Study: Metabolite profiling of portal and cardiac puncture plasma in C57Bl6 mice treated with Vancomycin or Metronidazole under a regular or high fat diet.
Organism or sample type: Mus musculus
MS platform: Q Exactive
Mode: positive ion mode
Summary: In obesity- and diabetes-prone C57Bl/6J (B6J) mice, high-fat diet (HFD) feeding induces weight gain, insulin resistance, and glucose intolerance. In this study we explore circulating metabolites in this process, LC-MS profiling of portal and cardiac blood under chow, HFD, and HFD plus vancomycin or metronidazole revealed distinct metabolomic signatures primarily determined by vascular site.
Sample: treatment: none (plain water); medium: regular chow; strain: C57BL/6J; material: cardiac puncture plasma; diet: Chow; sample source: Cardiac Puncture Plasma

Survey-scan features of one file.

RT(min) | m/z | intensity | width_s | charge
2.31 | 258.204 | 3.3e5 | 2 | -
2.31 | 250.176 | 3.1e5 | 2 | -
2.31 | 190.143 | 2.8e5 | 3 | -
2.31 | 181.121 | 2.6e5 | 3 | -
2.31 | 386.140 | 2.4e5 | 2 | -
2.31 | 489.206 | 2.2e5 | 2 | -
2.31 | 109.101 | 2.2e5 | 2 | -
2.31 | 172.169 | 2.1e5 | 2 | -
2.31 | 119.085 | 2.0e5 | 3 | -
2.31 | 254.210 | 1.6e5 | 2 | -
2.31 | 211.168 | 1.7e6 | 2 | 1
2.31 | 273.251 | 1.3e6 | 2 | 1
2.31 | 285.129 | 1.1e6 | 2 | 1
2.31 | 225.111 | 7.5e5 | 3 | 1
2.31 | 197.153 | 6.1e5 | 2 | -
2.31 | 86.096 | 5.9e5 | 1 | -
2.31 | 175.147 | 5.7e5 | 2 | 1
2.31 | 278.158 | 2.8e5 | 3 | -
2.31 | 144.981 | 2.7e5 | 8 | -
2.31 | 265.080 | 2.3e5 | 2 | -
2.31 | 161.132 | 2.1e5 | 2 | -
2.31 | 105.069 | 1.9e5 | 4 | -
2.31 | 303.178 | 1.9e5 | 2 | -
2.31 | 331.126 | 1.7e5 | 2 | -
2.32 | 263.147 | 2.5e6 | 3 | 1
2.32 | 153.090 | 1.3e6 | 2 | 1
2.32 | 246.058 | 1.0e6 | 2 | -
2.32 | 248.147 | 7.8e5 | 6 | 1
2.32 | 217.161 | 5.8e5 | 3 | -
2.32 | 179.142 | 4.7e5 | 2 | 1
2.32 | 438.376 | 4.1e5 | 3 | -
2.32 | 452.391 | 4.0e5 | 2 | 1
2.32 | 87.080 | 3.9e5 | 2 | -
2.32 | 300.287 | 3.5e5 | 2 | 1
2.32 | 105.090 | 3.5e5 | 3 | -
2.32 | 166.085 | 3.3e5 | 2 | -
2.32 | 645.286 | 3.1e5 | 2 | 1
2.32 | 185.030 | 2.6e5 | 7 | -
2.32 | 466.407 | 2.4e5 | 2 | 1
2.32 | 81.069 | 2.1e5 | 3 | -
2.32 | 326.303 | 2.0e5 | 2 | -
2.32 | 377.168 | 1.9e5 | 2 | -
2.32 | 73.064 | 1.8e5 | 3 | -
2.32 | 191.127 | 1.7e5 | 3 | -
2.32 | 229.179 | 1.6e5 | 2 | -
2.32 | 345.142 | 1.6e5 | 2 | -
2.32 | 224.184 | 5.7e5 | 3 | -
2.32 | 559.170 | 5.4e5 | 2 | 1
2.32 | 131.106 | 4.0e5 | 2 | -
2.32 | 208.059 | 3.7e5 | 9 | -
2.32 | 209.116 | 3.1e5 | 3 | -
2.32 | 346.145 | 3.0e5 | 2 | -
2.32 | 215.163 | 1.8e5 | 2 | -
2.32 | 149.095 | 1.7e5 | 4 | -
2.32 | 187.125 | 1.7e5 | 126 | -
2.33 | 200.163 | 8.5e5 | 2 | 1
2.33 | 218.153 | 2.1e5 | 2 | -
2.33 | 272.256 | 1.6e5 | 2 | -
2.33 | 195.101 | 1.1e6 | 5 | 1
2.33 | 177.090 | 8.3e5 | 6 | 1
2.33 | 308.204 | 8.2e5 | 4 | 1
2.33 | 343.185 | 2.3e5 | 2 | -
2.33 | 247.141 | 2.1e5 | 3 | -
2.33 | 289.246 | 1.9e5 | 2 | -
2.33 | 333.142 | 2.3e6 | 5 | 1
2.33 | 232.068 | 8.7e5 | 3 | -
2.33 | 253.052 | 8.4e5 | 3 | 1
2.33 | 276.178 | 8.1e5 | 5 | 1
2.33 | 230.174 | 6.6e5 | 3 | 1
2.33 | 212.163 | 6.3e5 | 3 | 1
2.33 | 370.059 | 4.9e5 | 2 | 1
2.33 | 189.063 | 4.3e5 | 3 | -
2.33 | 145.060 | 3.0e5 | 3 | -
2.33 | 159.101 | 2.7e5 | 3 | -
2.33 | 182.018 | 2.6e5 | 4 | -
2.34 | 424.360 | 4.6e5 | 4 | -
2.34 | 186.148 | 4.2e5 | 7 | 1
2.35 | 249.031 | 5.4e5 | 2 | 1
2.35 | 244.225 | 4.2e5 | 2 | 1
2.35 | 276.128 | 2.9e5 | 4 | -
2.35 | 210.111 | 1.9e5 | 5 | -
2.35 | 342.064 | 9.2e5 | 4 | 1
2.35 | 139.075 | 6.4e5 | 4 | 1
2.36 | 198.148 | 5.1e5 | 4 | 1
2.36 | 191.106 | 4.1e5 | 3 | 1
2.37 | 149.026 | 7.1e5 | 7 | -
2.37 | 302.230 | 3.9e5 | 4 | 1
2.37 | 216.158 | 5.1e5 | 5 | -
2.37 | 102.091 | 2.4e5 | 4 | -
2.37 | 242.173 | 2.3e5 | 6 | -
2.37 | 212.091 | 3.4e5 | 6 | -
2.38 | 361.137 | 1.0e6 | 11 | 1
2.38 | 242.210 | 7.0e5 | 4 | 1
2.38 | 217.055 | 1.1e6 | 9 | -
2.38 | 171.050 | 2.4e5 | 7 | -
2.39 | 174.050 | 1.1e6 | 8 | -
2.39 | 203.076 | 7.8e5 | 8 | 1
2.39 | 128.045 | 4.8e5 | 8 | -
2.40 | 394.219 | 3.5e5 | 5 | -
2.40 | 184.132 | 3.3e5 | 7 | -
